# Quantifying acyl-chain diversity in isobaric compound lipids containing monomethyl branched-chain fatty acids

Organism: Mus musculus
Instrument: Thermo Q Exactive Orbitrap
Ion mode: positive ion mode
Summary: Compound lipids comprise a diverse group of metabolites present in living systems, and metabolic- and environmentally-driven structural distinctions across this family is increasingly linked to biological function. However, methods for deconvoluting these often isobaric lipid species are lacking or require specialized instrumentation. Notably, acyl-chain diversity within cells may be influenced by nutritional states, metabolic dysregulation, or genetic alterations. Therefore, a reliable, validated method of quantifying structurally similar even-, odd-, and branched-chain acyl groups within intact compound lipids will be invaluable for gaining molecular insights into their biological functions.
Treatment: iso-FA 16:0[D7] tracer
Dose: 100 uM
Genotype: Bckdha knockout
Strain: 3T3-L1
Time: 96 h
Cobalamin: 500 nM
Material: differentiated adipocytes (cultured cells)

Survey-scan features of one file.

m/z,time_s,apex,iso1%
848.7697,1913,1.3e6,57
850.7846,1913,1.2e6,60
824.7685,1913,8.8e5,57
829.7975,1913,7.5e5,56
876.8008,1913,5.6e5,59
857.8281,1913,5.6e5,51
846.7541,1913,5.4e5,70
818.7227,1913,5.3e5,56
827.7820,1913,4.8e5,51
831.8107,1913,3.9e5,-
794.7223,1913,3.8e5,66
855.8131,1913,3.8e5,-
874.7851,1913,3.6e5,61
792.7066,1913,3.3e5,-
878.8143,1913,3.2e5,56
823.7577,1915,5.1e5,-
